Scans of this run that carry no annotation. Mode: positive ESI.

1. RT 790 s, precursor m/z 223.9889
Mass | norm. int. (%)
200.9723 | 100
82.9435 | 27
137.9661 | 16
149.1303 | 15
142.9573 | 14
156.9840 | 14
206.0558 | 14
188.9157 | 13
141.9366 | 12
119.0452 | 11
159.9433 | 10
182.9659 | 10
201.9700 | 10
177.9512 | 9
140.9901 | 8
200.9296 | 8
161.9738 | 7

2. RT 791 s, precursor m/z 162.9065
Mass | norm. int. (%)
162.9054 | 100
148.0879 | 23
136.9755 | 9
143.9460 | 5

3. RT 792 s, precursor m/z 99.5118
Mass | norm. int. (%)
97.0082 | 100
88.0041 | 36
83.9998 | 21

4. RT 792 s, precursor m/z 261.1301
Mass | norm. int. (%)
261.1333 | 100
115.9637 | 16
121.9582 | 13
147.0794 | 11
192.8714 | 11
159.9713 | 11
128.0575 | 10
80.9511 | 10
256.8888 | 9
161.1322 | 9
163.0597 | 9
164.1099 | 9
230.8652 | 9
243.8826 | 9
215.8882 | 8
238.8745 | 8
255.8980 | 8
118.9669 | 7
105.0714 | 5

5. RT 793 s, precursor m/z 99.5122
Mass | norm. int. (%)
88.0023 | 100
97.0094 | 73

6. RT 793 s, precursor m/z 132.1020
Mass | norm. int. (%)
111.0190 | 100
132.0987 | 92
86.0984 | 39
120.0268 | 27
97.0083 | 25
121.9678 | 25
112.0211 | 14
98.0091 | 13
88.0089 | 13
121.0215 | 9
112.9265 | 9
111.9644 | 7
112.0820 | 6

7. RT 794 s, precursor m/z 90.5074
Mass | norm. int. (%)
88.0048 | 100
87.0103 | 45
78.9990 | 40
83.9989 | 38

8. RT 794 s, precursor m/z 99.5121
Mass | norm. int. (%)
97.0090 | 100
88.0029 | 26
78.9990 | 22
93.0011 | 21
79.0173 | 14
89.0027 | 14
96.9881 | 10
92.9470 | 9
97.1230 | 7

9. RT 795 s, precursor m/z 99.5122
Mass | norm. int. (%)
97.0089 | 100
88.0036 | 68
79.0003 | 16
98.0018 | 8
87.0043 | 4
83.9968 | 4
95.8948 | 3

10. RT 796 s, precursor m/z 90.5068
Mass | norm. int. (%)
88.0041 | 100
78.9999 | 19
88.0249 | 5
89.0042 | 4
77.9979 | 3

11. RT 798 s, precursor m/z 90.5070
Mass | norm. int. (%)
88.0041 | 100
87.0055 | 17
78.9987 | 15
89.0067 | 3
79.9960 | 3
88.0266 | 2

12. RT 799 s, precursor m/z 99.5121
Mass | norm. int. (%)
97.0094 | 100
88.0041 | 59
78.9983 | 19
87.0050 | 19
98.0059 | 10
83.9970 | 8
89.0008 | 8
93.0019 | 7
96.0081 | 7
77.9969 | 7
88.0661 | 5
94.9409 | 4
74.9350 | 3
79.9958 | 3
92.9468 | 3

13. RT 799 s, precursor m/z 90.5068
Mass | norm. int. (%)
88.0042 | 100
87.0036 | 51
78.9999 | 24
83.9973 | 8
79.0182 | 7
89.0018 | 5
79.9964 | 4
78.0005 | 3
86.9384 | 2

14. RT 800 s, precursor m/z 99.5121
Mass | norm. int. (%)
97.0099 | 100
88.0032 | 67
87.0050 | 46
79.0001 | 27
96.0115 | 22
98.0033 | 20
93.0019 | 13
88.9987 | 10
86.0027 | 4
92.9476 | 4
97.1093 | 4
78.0003 | 4
82.0656 | 3

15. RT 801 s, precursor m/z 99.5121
Mass | norm. int. (%)
97.0100 | 100
88.0044 | 95
87.0034 | 48
96.0079 | 25
79.0000 | 21
83.9955 | 11
98.0101 | 8
79.0165 | 7
83.0003 | 5
74.9408 | 5
96.9062 | 5
90.9896 | 4
92.9479 | 4
97.9848 | 4
97.9077 | 4
95.0081 | 3

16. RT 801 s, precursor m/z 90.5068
Mass | norm. int. (%)
87.0038 | 100
88.0044 | 46
77.9987 | 20
79.0000 | 12
88.0248 | 8
79.0171 | 5
84.0001 | 4
78.9319 | 2
88.9971 | 2

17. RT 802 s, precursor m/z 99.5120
Mass | norm. int. (%)
97.0082 | 100
96.0090 | 80
88.0054 | 79
87.0048 | 51
89.0040 | 34
98.0060 | 29
78.9999 | 26
77.9979 | 12
83.9975 | 12
86.0070 | 11
82.9974 | 8
92.9468 | 7
79.0170 | 7

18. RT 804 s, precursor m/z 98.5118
Mass | norm. int. (%)
87.0033 | 100
96.0092 | 91
97.0085 | 26
77.9975 | 12
88.0018 | 11
79.0187 | 8
88.0231 | 6
96.9416 | 6
86.0008 | 5
92.9483 | 4
78.9960 | 4
87.0411 | 4
82.9958 | 4

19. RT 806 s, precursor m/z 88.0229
Mass | norm. int. (%)
77.9991 | 100
76.9990 | 91
85.0024 | 81
75.9777 | 67
79.0001 | 63
82.9968 | 46
86.0057 | 44

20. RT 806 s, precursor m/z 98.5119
Mass | norm. int. (%)
87.0040 | 100
96.0090 | 49
77.9984 | 20
88.0033 | 17
97.0104 | 14
86.0062 | 10
88.0236 | 4
87.0643 | 4
83.9974 | 4
89.0028 | 4
77.9733 | 3
79.9980 | 3
77.0007 | 3
82.9948 | 2
79.0174 | 2

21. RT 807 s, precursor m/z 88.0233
Mass | norm. int. (%)
86.0056 | 100
77.0031 | 21
77.9938 | 16
78.9993 | 14

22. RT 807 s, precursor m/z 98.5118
Mass | norm. int. (%)
87.0042 | 100
96.0093 | 34
77.9987 | 31
95.0106 | 15
88.0056 | 6
90.0086 | 6
90.9475 | 4
97.0072 | 4
81.9974 | 3
86.0052 | 3
82.9956 | 2
79.0183 | 2
95.0290 | 2

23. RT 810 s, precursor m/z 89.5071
Mass | norm. int. (%)
87.0043 | 100
77.9992 | 17
86.0070 | 9
77.0015 | 4
88.0045 | 2

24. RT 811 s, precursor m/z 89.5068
Mass | norm. int. (%)
87.0039 | 100
77.9990 | 16
86.0055 | 7
82.9967 | 3
77.0022 | 2

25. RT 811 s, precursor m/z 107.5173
Mass | norm. int. (%)
86.0069 | 100
96.0111 | 57
83.0176 | 48
84.0153 | 48
88.9510 | 46
75.0129 | 44
95.0096 | 25

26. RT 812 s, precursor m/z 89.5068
Mass | norm. int. (%)
87.0041 | 100
77.9987 | 20
86.0068 | 7

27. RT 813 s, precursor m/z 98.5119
Mass | norm. int. (%)
87.0036 | 100
96.0089 | 36
77.9989 | 15
86.0068 | 9
97.0096 | 4
90.9464 | 3
77.0012 | 3
92.0047 | 2

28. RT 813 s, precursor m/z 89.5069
Mass | norm. int. (%)
87.0041 | 100
77.9985 | 16
86.0061 | 7
82.9968 | 4
77.0018 | 2

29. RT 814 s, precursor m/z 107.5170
Mass | norm. int. (%)
104.0203 | 100
86.0087 | 96
79.0232 | 48
95.0102 | 39
81.9944 | 36
86.0237 | 36
85.8987 | 32
90.9458 | 29
92.0178 | 28
87.9644 | 25
97.9911 | 24
77.0064 | 23
84.0126 | 23
98.0122 | 21
98.9567 | 16
87.0041 | 14

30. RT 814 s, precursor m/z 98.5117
Mass | norm. int. (%)
87.0041 | 100
96.0088 | 35
77.9994 | 15
86.0050 | 7
88.0059 | 4
82.9964 | 3
95.0105 | 2

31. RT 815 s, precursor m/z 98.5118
Mass | norm. int. (%)
87.0039 | 100
96.0088 | 49
77.9986 | 14
95.0105 | 11
86.0070 | 5
95.0317 | 5
88.0051 | 4
90.9469 | 4
97.0076 | 3
82.9959 | 3
89.9629 | 2

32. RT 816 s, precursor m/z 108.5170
Mass | norm. int. (%)
87.0041 | 100
96.0091 | 44
86.0070 | 28
77.9977 | 25
77.0016 | 11
99.0118 | 8
95.0104 | 7
82.9964 | 7
90.9463 | 6
99.9473 | 5
98.0150 | 2

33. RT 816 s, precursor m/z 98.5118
Mass | norm. int. (%)
87.0038 | 100
96.0091 | 41
77.9985 | 18
86.0066 | 11
95.0107 | 4
82.9952 | 4
90.9458 | 2
97.0069 | 2

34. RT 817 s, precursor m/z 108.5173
Mass | norm. int. (%)
87.0038 | 100
96.0092 | 55
86.0062 | 33
77.9984 | 26
95.0114 | 26
77.0003 | 13
82.9950 | 8
99.9485 | 6
105.0182 | 5
81.9981 | 5
96.9986 | 4
102.9152 | 3
105.0401 | 3
87.0738 | 2
99.0053 | 2
88.0044 | 2

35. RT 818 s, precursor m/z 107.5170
Mass | norm. int. (%)
86.0062 | 100
104.0365 | 22
91.0066 | 19
101.9799 | 19
85.9910 | 17
88.9558 | 17
93.0224 | 17
81.9984 | 15
97.9525 | 15
80.0316 | 14

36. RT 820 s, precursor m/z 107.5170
Mass | norm. int. (%)
93.0235 | 100
87.0075 | 78
86.0041 | 65
85.0066 | 53
96.0062 | 51
88.9505 | 35
74.9400 | 24
95.0115 | 24

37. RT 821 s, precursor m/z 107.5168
Mass | norm. int. (%)
86.0052 | 100
97.9514 | 72
95.0188 | 69
93.0206 | 67
82.9977 | 36
105.0309 | 35
88.9527 | 31
97.9896 | 27
98.0742 | 23
99.9868 | 23
99.9497 | 19

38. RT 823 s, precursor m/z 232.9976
Mass | norm. int. (%)
232.9971 | 100
191.9691 | 64
210.9678 | 30
190.9823 | 27
173.9713 | 26
209.9877 | 25
132.9550 | 25
142.9560 | 23
208.9948 | 21
208.9686 | 18
192.9833 | 18
192.9606 | 17
150.9344 | 16
150.9704 | 16
161.9820 | 16
190.9388 | 14
193.9560 | 14
115.9704 | 14
172.9905 | 13
179.9922 | 13
185.9682 | 13
133.9712 | 12
197.9126 | 12
160.9766 | 11
187.9913 | 11
190.1005 | 11
215.9647 | 11
131.9725 | 11

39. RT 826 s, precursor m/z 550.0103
Mass | norm. int. (%)
526.9921 | 100
527.4971 | 49
115.9584 | 29
133.9716 | 28
525.9979 | 17
340.9250 | 15
229.9231 | 14
457.8362 | 14
346.9596 | 13
470.9906 | 13
386.3629 | 12
387.3260 | 12
526.5049 | 12
468.8785 | 11
439.8704 | 10
527.9836 | 10
290.1832 | 9
164.9249 | 9
166.9464 | 8
250.9222 | 8
359.0312 | 8
281.9244 | 8
436.8914 | 8
485.1196 | 8
511.5614 | 8
184.9520 | 8
431.4982 | 8
444.3217 | 8

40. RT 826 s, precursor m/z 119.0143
Mass | norm. int. (%)
108.0141 | 100
107.0173 | 22
113.9631 | 21
112.9743 | 15
86.0245 | 14
99.0134 | 14
108.9563 | 14
107.9755 | 13
96.0106 | 13
116.0240 | 13
105.0134 | 12
114.0156 | 11
111.9673 | 10
115.9618 | 10
80.9422 | 8
90.9009 | 6

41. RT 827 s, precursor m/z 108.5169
Mass | norm. int. (%)
87.0040 | 100
86.0070 | 62
96.0084 | 49
77.9987 | 29
95.0104 | 16
98.0160 | 16
77.0010 | 12
99.9486 | 8
97.9535 | 5
99.0104 | 5
90.9495 | 4
93.0158 | 4
82.9970 | 4
97.0014 | 4
92.0030 | 3
85.0035 | 3
87.9872 | 3
98.9439 | 2

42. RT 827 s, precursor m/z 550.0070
Mass | norm. int. (%)
526.9922 | 100
115.9591 | 33
133.9701 | 24
538.5025 | 23
527.5045 | 16
247.9319 | 13
526.0029 | 11
394.8479 | 8
528.5010 | 8
445.4449 | 7
442.2186 | 6
268.8744 | 6
399.8497 | 6
489.9453 | 6
319.9298 | 6
364.8760 | 5
500.5387 | 5
327.7834 | 5
494.9161 | 5
301.8451 | 5
480.2397 | 5
486.0770 | 5
527.9929 | 5
220.9482 | 5
289.6892 | 5
432.0645 | 5
499.8676 | 5
125.0616 | 5

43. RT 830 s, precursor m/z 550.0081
Mass | norm. int. (%)
526.9924 | 100
115.9601 | 23
527.4935 | 22
526.5049 | 8
526.0012 | 7
113.9646 | 7
538.4968 | 6
527.9877 | 6
247.9342 | 5
474.3526 | 5
431.9473 | 5
282.8996 | 4
133.9705 | 4
475.8472 | 4
84.9611 | 4
476.8594 | 3
519.0507 | 3
493.1809 | 3
506.3705 | 3
296.0300 | 3
323.8565 | 3
523.4273 | 3
422.8747 | 3
388.3475 | 3
418.9084 | 3
454.8931 | 3
127.0006 | 3
188.9881 | 3

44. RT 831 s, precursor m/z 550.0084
Mass | norm. int. (%)
526.9932 | 100
115.9591 | 25
527.4940 | 17
133.9700 | 16
247.9340 | 11
527.9842 | 9
95.0077 | 7
482.2014 | 6
538.4977 | 6
429.8799 | 6
538.9998 | 6
229.9239 | 5
113.9628 | 5
419.1699 | 4
536.5039 | 4
250.9043 | 4
453.9453 | 4
525.9731 | 4
247.0114 | 4
313.7655 | 4
390.7553 | 4
359.2540 | 4
489.1869 | 4
231.7946 | 4
131.9768 | 4
495.9800 | 4
544.7390 | 4
249.9294 | 4

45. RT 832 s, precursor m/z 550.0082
Mass | norm. int. (%)
526.9925 | 100
115.9599 | 35
527.4929 | 28
538.4937 | 21
133.9687 | 15
74.9325 | 10
470.9898 | 8
290.9012 | 8
229.9274 | 7
134.9771 | 7
526.0097 | 7
247.9294 | 7
464.8896 | 6
431.8901 | 5
321.9255 | 5
367.8996 | 5
527.9904 | 5
116.9576 | 5
174.9792 | 5
412.2979 | 5
399.7504 | 5
117.9056 | 5
486.8171 | 5
535.7187 | 5
151.9746 | 5
258.9740 | 5
351.2886 | 5
458.3460 | 5

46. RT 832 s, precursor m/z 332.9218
Mass | norm. int. (%)
309.9037 | 100
281.9126 | 46
308.8987 | 43
208.8818 | 34
290.8892 | 30
236.8796 | 29
304.9289 | 29
286.8720 | 29
307.9149 | 26
226.8897 | 25
291.8978 | 25
190.8798 | 23
204.8877 | 23
186.8779 | 21
254.8862 | 21
269.9025 | 20
288.8617 | 20
310.8384 | 20
214.8860 | 19
258.9506 | 17
200.8701 | 17
249.8904 | 16
305.8748 | 16
231.8778 | 16
296.3682 | 16
306.8718 | 16
185.9042 | 15
222.8958 | 15

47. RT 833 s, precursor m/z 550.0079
Mass | norm. int. (%)
526.9950 | 100
527.4965 | 19
115.9597 | 15
538.4979 | 15
133.9713 | 12
526.9433 | 9
527.9871 | 7
404.8810 | 6
543.9661 | 5
525.9926 | 5
465.3445 | 4
456.2914 | 4
476.2813 | 4
321.9207 | 4
296.1331 | 3
456.8400 | 3
362.8555 | 3
454.2639 | 3
528.9746 | 3
470.7613 | 3
539.5127 | 3
455.2062 | 3
282.9197 | 3
470.9859 | 3
517.9911 | 3
324.2458 | 3
427.6550 | 3
444.8351 | 3

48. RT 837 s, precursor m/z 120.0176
Mass | norm. int. (%)
108.0150 | 100
112.9777 | 31
111.9661 | 26
118.0139 | 19
99.0077 | 16
89.9655 | 16
105.0122 | 12
85.0075 | 11
117.0149 | 10
96.0107 | 9
95.0067 | 9
113.9666 | 7
102.0137 | 6
92.8994 | 5
109.0124 | 4

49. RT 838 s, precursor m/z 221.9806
Mass | norm. int. (%)
141.9586 | 100
159.9676 | 76
182.9876 | 45
180.9856 | 36
139.9597 | 32
157.9752 | 29
221.9814 | 27
158.9826 | 22
192.9885 | 19
204.9852 | 17
205.1922 | 17
97.9679 | 16
91.9343 | 15
114.9558 | 14
187.9899 | 13
116.9861 | 13
198.9687 | 13
217.8629 | 13
193.0131 | 12
186.9953 | 12
198.0000 | 12
202.9415 | 12
200.9700 | 11
113.9636 | 11
174.9761 | 10
199.1334 | 10
150.9507 | 10
208.9554 | 10

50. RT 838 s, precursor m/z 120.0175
Mass | norm. int. (%)
108.0150 | 100
113.9640 | 16
112.9783 | 16
87.0042 | 13
106.0240 | 7
101.0092 | 6
120.0185 | 6
109.0125 | 6
117.0144 | 6
110.9721 | 6
107.0143 | 5
99.0078 | 5
100.9443 | 4
90.9032 | 4
97.0165 | 4
116.0231 | 4
111.9704 | 3

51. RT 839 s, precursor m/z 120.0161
Mass | norm. int. (%)
108.0151 | 100
113.9625 | 24
117.0161 | 19
96.0082 | 12
97.0101 | 12
118.0163 | 10
78.9310 | 9
111.9680 | 8
88.0032 | 6
109.0076 | 6
114.9582 | 5
116.0078 | 4
112.9760 | 3
89.0966 | 3
90.9455 | 3
118.0409 | 3
89.9644 | 2

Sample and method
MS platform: maXis
Sample: run type: blank
Study: CalTech murine model autism study
Tags: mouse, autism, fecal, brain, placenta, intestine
